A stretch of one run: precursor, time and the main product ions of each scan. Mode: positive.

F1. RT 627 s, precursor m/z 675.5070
184.0722 = 5.8
337.2349 = 7.0
393.2622 = 6.9
503.3945 = 5.3
505.3782 = 42.8
506.3851 = 12.9
575.5086 = 6.1
672.4781 = 20.3
673.4899 = 100.0
673.5776 = 5.1
675.5064 = 81.9

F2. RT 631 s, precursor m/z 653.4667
295.2218 = 1.9
317.2016 = 5.4
319.2213 = 3.3
337.0992 = 2.5
337.2764 = 2.5
339.2904 = 3.4
353.2664 = 1.9
373.2248 = 3.2
650.1025 = 1.8
650.4422 = 2.3
651.4904 = 4.0
651.5293 = 3.7
653.4673 = 100.0

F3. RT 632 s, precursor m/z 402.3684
86.0943 = 3.7
124.9970 = 5.6
132.0785 = 20.6
133.0771 = 9.5
150.0892 = 100.0
151.0929 = 9.6
184.0716 = 34.9
185.0720 = 4.5
264.2659 = 23.0
265.2699 = 5.6
399.3141 = 3.6
402.3697 = 92.3

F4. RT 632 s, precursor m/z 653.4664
295.2249 = 2.7
317.2029 = 8.8
319.2208 = 3.0
337.2604 = 1.7
339.2910 = 3.7
355.2408 = 1.7
373.2276 = 3.5
615.4954 = 1.6
651.4485 = 4.0
651.5025 = 4.6
653.4679 = 100.0

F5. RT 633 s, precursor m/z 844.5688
117.0904 = 3.1
157.1080 = 1.6
184.0725 = 5.0
186.1216 = 2.8
190.9031 = 1.3
302.7094 = 1.7
331.2081 = 1.3
389.2460 = 2.9
447.2888 = 2.7
505.3249 = 3.1
563.3741 = 3.2
564.3680 = 1.3
621.4164 = 2.3
673.4922 = 1.5
677.5146 = 1.7
678.4635 = 1.3
679.4382 = 2.5
680.4702 = 1.4
737.4930 = 3.3
795.5349 = 3.1
841.5605 = 5.1
842.5721 = 3.8
844.5696 = 100.0

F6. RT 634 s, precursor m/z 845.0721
115.0791 = 2.2
117.0906 = 6.1
157.1034 = 2.2
175.1348 = 4.3
184.0704 = 7.3
186.1225 = 3.1
313.1954 = 2.2
389.2511 = 3.5
447.2870 = 4.7
505.3170 = 3.8
563.3729 = 3.4
621.4120 = 5.8
659.5996 = 2.1
675.4979 = 3.0
677.5392 = 2.3
679.4585 = 4.5
680.4595 = 2.6
737.4916 = 2.2
738.5112 = 2.3
795.5391 = 3.0
841.5652 = 2.6
842.5758 = 5.7
843.5709 = 13.5
845.0721 = 100.0

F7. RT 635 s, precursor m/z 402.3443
86.0953 = 3.6
109.0610 = 5.5
121.0641 = 5.8
124.9962 = 4.4
136.0494 = 30.0
137.0581 = 100.0
138.0648 = 40.4
149.0585 = 6.1
149.0966 = 4.6
150.0650 = 11.0
163.0737 = 11.2
164.0776 = 4.6
177.0881 = 67.5
178.0945 = 6.8
184.0723 = 23.3
185.0737 = 4.2
191.1046 = 5.2
250.2508 = 3.8
264.2638 = 16.1
265.2669 = 4.3
402.3481 = 63.0

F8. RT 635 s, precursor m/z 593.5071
81.0693 = 2.4
95.0846 = 5.4
97.1003 = 2.6
107.0857 = 2.8
109.0985 = 5.5
119.0847 = 2.6
121.1003 = 2.2
123.1141 = 6.7
135.1147 = 3.1
137.1310 = 5.2
149.1310 = 2.1
151.1447 = 3.0
161.1316 = 2.1
165.1623 = 3.1
239.2330 = 5.1
245.2235 = 8.0
246.2289 = 2.4
257.2442 = 3.6
263.2338 = 11.3
264.2386 = 2.6
313.2707 = 100.0
314.2757 = 18.8
337.2708 = 59.7
338.2734 = 17.7
339.2804 = 2.1
424.3228 = 2.5
575.4963 = 24.1
576.5028 = 9.7
577.5011 = 2.3

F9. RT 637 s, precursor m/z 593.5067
81.0692 = 3.3
85.1000 = 2.2
95.0848 = 5.9
109.1002 = 7.5
123.1155 = 5.0
135.1156 = 2.6
137.1301 = 2.5
147.1153 = 2.9
149.1315 = 2.1
161.1298 = 2.8
163.1470 = 3.4
189.1606 = 2.0
239.2352 = 4.3
245.2246 = 7.1
257.2437 = 6.1
263.2339 = 12.1
264.2355 = 5.1
313.2703 = 100.0
314.2726 = 20.6
315.2751 = 3.6
337.2704 = 77.7
338.2734 = 21.9
575.4939 = 27.7
576.4979 = 10.6
593.5043 = 2.5

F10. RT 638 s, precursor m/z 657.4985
319.2243 = 1.3
321.2336 = 1.9
322.2396 = 1.0
338.2698 = 1.5
355.2796 = 0.7
377.2299 = 0.7
377.2648 = 2.1
601.5013 = 1.2
654.4715 = 3.7
655.3592 = 1.1
655.4827 = 31.3
657.4976 = 100.0

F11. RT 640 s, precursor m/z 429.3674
109.0997 = 3.2
123.1166 = 2.1
135.0796 = 7.3
137.0976 = 2.7
139.0740 = 3.6
145.1002 = 2.6
149.0940 = 15.9
151.0742 = 3.4
163.1103 = 20.8
165.0888 = 100.0
166.0908 = 10.0
167.0699 = 6.9
173.0966 = 3.0
175.1100 = 5.6
177.0895 = 23.9
177.1254 = 4.1
179.1054 = 4.2
187.1096 = 4.3
187.1454 = 2.5
189.1259 = 2.9
191.1038 = 18.8
192.1073 = 2.2
201.1250 = 2.7
203.1061 = 2.2
205.1191 = 20.4
215.1386 = 2.3
219.1362 = 11.0
220.1352 = 2.2
233.1526 = 4.2
247.1687 = 2.4
261.1819 = 2.6
303.2255 = 3.2
373.3070 = 2.3
401.3381 = 2.1
414.3439 = 2.4
429.3680 = 19.6

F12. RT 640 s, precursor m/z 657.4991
319.2200 = 3.8
321.2365 = 3.1
337.2711 = 2.3
339.2820 = 3.8
654.4686 = 3.3
655.4823 = 100.0
657.4969 = 51.9

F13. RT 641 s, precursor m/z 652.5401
108.0857 = 10.8
109.0946 = 12.1
117.0895 = 10.6
121.0996 = 9.2
123.1137 = 8.8
133.0959 = 9.3
153.1221 = 11.6
161.1295 = 14.7
163.1506 = 8.2
245.2151 = 10.2
261.2210 = 13.5
263.2357 = 13.4
279.2292 = 29.9
317.2094 = 12.7
319.2237 = 78.7
320.2279 = 9.8
335.2589 = 13.9
337.1003 = 11.0
337.2722 = 100.0
338.2731 = 22.3
339.2842 = 35.6
341.2954 = 11.0
353.2673 = 26.1
354.2656 = 16.0
355.2798 = 25.0
375.2485 = 32.7
376.2522 = 8.4
599.4928 = 15.7
600.5034 = 8.1
615.4930 = 22.7
616.4766 = 8.9
617.5161 = 13.7
618.5009 = 8.2
619.5258 = 11.0
649.4550 = 27.0
650.4734 = 12.2

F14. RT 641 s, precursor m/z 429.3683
95.0827 = 3.6
121.1009 = 2.6
135.0778 = 3.8
137.0574 = 5.5
137.0944 = 5.9
139.0733 = 5.4
149.0934 = 13.1
151.0737 = 9.3
159.1152 = 3.7
163.0727 = 2.7
163.1095 = 23.5
165.0533 = 4.4
165.0889 = 100.0
166.0913 = 10.4
167.0676 = 20.2
173.0941 = 3.3
175.1086 = 7.7
177.0893 = 24.6
177.1267 = 2.6
178.0903 = 3.3
179.0675 = 2.5
179.1073 = 2.7
187.1102 = 5.2
189.1226 = 2.5
191.1044 = 20.8
193.0856 = 2.7
201.1248 = 4.8
203.1042 = 3.4
205.1191 = 22.7
206.1231 = 2.7
219.1354 = 12.6
233.1507 = 5.7
247.1653 = 4.9
261.1809 = 2.8
414.3415 = 2.9
429.3682 = 17.5

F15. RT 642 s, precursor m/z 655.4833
108.0829 = 1.1
109.1019 = 1.1
224.1605 = 1.0
263.2394 = 1.2
294.2375 = 0.8
317.2005 = 1.1
319.2214 = 8.9
320.2295 = 0.9
321.2383 = 1.5
337.2661 = 3.8
338.2766 = 1.6
339.2845 = 4.1
340.2938 = 0.9
341.2926 = 0.8
355.2790 = 1.9
375.2471 = 3.9
376.2520 = 0.9
377.2549 = 0.9
599.4998 = 2.6
618.5114 = 1.1
619.5134 = 1.1
635.5190 = 0.9
653.4381 = 16.0
653.7652 = 14.6
655.4826 = 100.0

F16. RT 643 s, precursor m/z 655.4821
81.0675 = 0.7
95.0860 = 1.1
137.0988 = 0.8
227.1250 = 1.0
245.2208 = 1.0
317.2066 = 1.7
319.2181 = 6.7
320.2245 = 0.8
321.2361 = 2.2
335.2599 = 1.2
337.2733 = 3.1
339.2887 = 2.4
341.2989 = 0.7
373.2288 = 0.9
375.2432 = 2.3
376.2504 = 1.0
377.2578 = 1.0
599.5020 = 0.9
617.5101 = 1.0
618.5138 = 0.9
653.4356 = 14.8
653.7653 = 14.6
655.4827 = 100.0

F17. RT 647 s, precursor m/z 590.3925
243.2068 = 6.9
313.2630 = 9.3
335.2510 = 5.5
573.4858 = 6.7
587.5428 = 5.9
590.3921 = 100.0

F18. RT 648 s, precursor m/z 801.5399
184.0711 = 7.1
263.2331 = 0.6
337.2701 = 2.6
338.2719 = 1.5
339.2783 = 0.6
499.3156 = 0.6
521.3018 = 14.1
522.3061 = 4.3
523.3099 = 0.8
799.5515 = 1.0
801.5385 = 100.0

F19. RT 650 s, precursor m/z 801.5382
127.0382 = 0.7
184.0711 = 15.0
185.0399 = 0.6
185.0714 = 0.8
263.2352 = 1.1
337.2662 = 2.8
338.2721 = 1.6
499.3226 = 1.0
521.3019 = 19.3
522.3041 = 5.9
523.3124 = 1.0
635.4559 = 0.7
798.5596 = 0.9
799.5591 = 1.3
801.5386 = 100.0

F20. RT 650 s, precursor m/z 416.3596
122.0710 = 2.0
123.0791 = 3.5
150.0655 = 18.7
151.0730 = 100.0
152.0792 = 15.7
177.0895 = 4.8
191.1044 = 20.3
192.1088 = 3.1
416.3604 = 35.9

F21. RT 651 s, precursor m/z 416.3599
122.0707 = 2.3
123.0787 = 3.0
150.0654 = 20.4
151.0731 = 100.0
152.0783 = 15.2
164.0807 = 2.1
177.0883 = 4.3
191.1044 = 16.8
192.1069 = 2.6
416.3599 = 29.0

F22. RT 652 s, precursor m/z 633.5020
107.0855 = 28.1
109.1020 = 20.4
137.1340 = 18.0
151.0728 = 19.7
173.1309 = 14.6
179.1428 = 14.4
189.1113 = 15.3
259.2027 = 17.5
261.2170 = 17.1
277.2124 = 33.5
279.2248 = 17.5
335.2565 = 18.6
337.2726 = 63.6
338.2775 = 28.4
339.2885 = 68.3
351.2469 = 22.0
352.2523 = 14.0
353.2616 = 34.1
601.5154 = 14.6
615.4945 = 30.2
630.4694 = 76.1
631.4822 = 100.0
633.4929 = 41.4

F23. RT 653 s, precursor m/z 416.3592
122.0699 = 3.1
123.0794 = 3.1
150.0653 = 20.3
151.0730 = 100.0
152.0777 = 15.7
164.0812 = 2.6
177.0890 = 5.1
191.1039 = 17.3
205.1199 = 2.7
416.3592 = 19.8

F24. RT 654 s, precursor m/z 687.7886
175.1313 = 5.2
190.8965 = 6.0
223.1251 = 4.3
351.2188 = 4.1
685.4195 = 10.1
685.4888 = 37.2
686.1151 = 5.5
687.7857 = 100.0

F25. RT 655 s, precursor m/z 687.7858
157.0983 = 3.5
190.8999 = 8.5
223.1297 = 4.3
405.2540 = 11.2
409.2617 = 4.9
463.3716 = 7.8
519.3981 = 8.0
541.3851 = 3.8
684.4355 = 3.8
685.4918 = 100.0
686.1086 = 5.5
687.7839 = 92.1

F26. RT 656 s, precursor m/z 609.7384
157.1030 = 2.2
175.1287 = 1.9
313.2708 = 13.0
314.2777 = 4.2
337.2685 = 8.3
380.2398 = 2.0
389.2498 = 2.9
438.2851 = 4.2
447.2871 = 4.2
448.2821 = 3.3
505.3212 = 4.8
563.3622 = 4.7
575.4981 = 11.6
576.4899 = 4.4
609.7374 = 100.0

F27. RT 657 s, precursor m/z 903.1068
117.0885 = 3.8
157.1020 = 2.1
157.1214 = 1.8
175.1290 = 3.2
177.1173 = 1.6
186.1202 = 2.1
326.0546 = 1.2
389.2527 = 1.4
447.2833 = 2.4
448.2908 = 2.0
505.3268 = 4.9
563.3662 = 2.9
621.4081 = 4.5
622.3793 = 1.3
622.4156 = 1.6
679.4467 = 4.0
680.4600 = 1.4
736.4790 = 1.6
737.4803 = 2.7
738.5035 = 1.6
795.5258 = 2.6
796.5375 = 2.5
853.5836 = 2.1
854.5732 = 1.6
900.6042 = 2.0
900.6512 = 1.9
901.6005 = 7.6
903.1114 = 100.0

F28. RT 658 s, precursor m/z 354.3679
284.2944 = 7.0
285.2969 = 3.4
298.3059 = 6.4
336.3592 = 10.2
337.3608 = 3.5
354.3678 = 100.0

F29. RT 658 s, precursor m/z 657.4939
108.0854 = 3.5
175.1297 = 2.4
317.2026 = 5.5
318.1951 = 2.3
319.2151 = 4.9
321.2400 = 5.2
337.2689 = 7.3
339.2779 = 5.1
351.2266 = 2.6
419.2590 = 3.0
601.5123 = 5.1
602.5109 = 2.6
654.4764 = 3.9
655.4828 = 41.4
657.4940 = 100.0

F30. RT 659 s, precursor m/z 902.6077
99.0793 = 1.3
117.0887 = 2.6
157.1005 = 2.2
157.1201 = 1.8
175.1291 = 2.4
186.1202 = 2.6
206.1318 = 1.9
244.1614 = 1.7
389.2454 = 3.4
447.2696 = 2.1
505.3316 = 2.1
563.3657 = 3.0
564.3789 = 1.7
621.4094 = 2.4
679.4474 = 4.0
680.4529 = 2.0
736.4806 = 1.3
737.4973 = 2.5
738.4910 = 1.4
795.5256 = 2.7
796.5338 = 1.6
853.5751 = 2.0
854.5828 = 2.1
898.7465 = 1.3
899.6117 = 1.5
900.5852 = 1.4
900.6367 = 1.8
902.6061 = 100.0

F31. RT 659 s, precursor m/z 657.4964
317.2066 = 1.1
319.2193 = 2.3
321.2363 = 4.7
337.2692 = 4.3
338.2732 = 1.6
339.2841 = 5.4
340.2874 = 2.5
373.2306 = 1.7
375.2536 = 1.1
377.2598 = 1.4
453.2831 = 1.8
477.2900 = 1.1
496.8421 = 1.0
601.5145 = 2.4
602.5075 = 2.3
654.4624 = 1.7
655.4805 = 19.5
657.4951 = 100.0

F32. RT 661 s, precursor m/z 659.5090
319.2146 = 3.6
321.2347 = 6.4
322.2395 = 2.1
375.2388 = 2.0
377.2603 = 2.8
656.4804 = 4.5
657.3654 = 2.1
657.4933 = 100.0
659.5096 = 84.1

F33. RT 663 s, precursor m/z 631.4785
109.1024 = 1.4
277.2135 = 1.3
313.2737 = 2.0
319.2212 = 11.9
337.2710 = 1.8
339.2840 = 2.1
375.2145 = 1.4
375.2487 = 2.8
628.0743 = 2.0
628.4075 = 3.0
628.7483 = 6.7
629.0788 = 5.9
629.4218 = 4.0
629.4618 = 5.7
629.5372 = 2.3
629.7483 = 1.6
631.4804 = 100.0

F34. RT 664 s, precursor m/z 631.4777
279.2323 = 2.6
313.2649 = 4.5
319.2168 = 13.9
321.2327 = 2.6
337.2694 = 2.6
339.2809 = 3.4
353.2637 = 2.2
375.2437 = 2.5
447.2761 = 2.3
585.5228 = 1.8
615.4966 = 2.0
617.4968 = 2.0
628.0676 = 3.2
628.4059 = 4.6
628.7473 = 28.2
628.8140 = 1.8
629.0816 = 19.1
629.4155 = 15.5
629.5473 = 7.3
629.7482 = 6.9
631.4780 = 100.0

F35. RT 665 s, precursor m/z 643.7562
402.2465 = 3.2
465.3908 = 3.4
640.4055 = 4.3
641.4005 = 3.8
643.7560 = 100.0

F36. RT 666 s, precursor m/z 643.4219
373.2314 = 4.6
389.2313 = 2.6
402.2523 = 3.0
433.2733 = 4.7
447.2909 = 5.8
460.2890 = 4.3
465.3759 = 3.4
607.3942 = 3.8
640.3916 = 4.8
643.4236 = 100.0

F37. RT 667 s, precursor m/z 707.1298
101.0704 = 3.1
313.1923 = 2.8
380.2343 = 2.8
381.2195 = 3.9
438.2810 = 3.4
460.7989 = 2.6
467.2949 = 2.9
563.3642 = 2.6
705.5117 = 4.6
705.5709 = 3.8
707.1288 = 100.0

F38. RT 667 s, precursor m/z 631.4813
195.0964 = 2.3
279.2285 = 2.9
293.2042 = 2.2
313.2693 = 3.8
319.2230 = 5.4
337.2633 = 2.7
339.2850 = 3.5
375.2452 = 3.8
460.2809 = 2.1
505.3262 = 2.1
628.0690 = 6.1
628.4125 = 10.7
628.7463 = 88.4
629.0050 = 2.9
629.0818 = 81.9
629.3624 = 22.6
629.4174 = 49.6
629.5496 = 7.7
629.7552 = 24.8
631.4767 = 100.0

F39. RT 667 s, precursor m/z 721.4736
377.2121 = 4.1
409.2570 = 3.8
655.4730 = 3.8
657.4958 = 6.2
658.5052 = 4.0
659.5051 = 6.6
719.4990 = 4.5
721.4704 = 100.0

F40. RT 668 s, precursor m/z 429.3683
135.0806 = 2.4
136.0868 = 3.4
137.0932 = 4.0
149.0945 = 7.2
151.0733 = 2.0
159.1168 = 2.0
163.1101 = 11.7
164.0807 = 16.0
165.0893 = 100.0
166.0929 = 11.3
175.1097 = 4.7
177.0884 = 11.1
187.1104 = 2.2
191.1045 = 10.2
201.1244 = 2.4
205.1199 = 18.0
215.1404 = 2.2
219.1351 = 7.3
233.1521 = 3.9
247.1655 = 3.0
275.1974 = 2.3
429.3684 = 11.8

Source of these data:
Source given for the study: food metagenome
Instrument: maXis
Extract: ethanol-water (19:1)
Setting: solid material, frozen
Method: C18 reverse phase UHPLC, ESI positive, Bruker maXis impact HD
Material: White_potato_hash_brown_from_frozen
Food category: food_source_plant
Dataset: GFOP - Food - Beverage - Data set 1
Keywords: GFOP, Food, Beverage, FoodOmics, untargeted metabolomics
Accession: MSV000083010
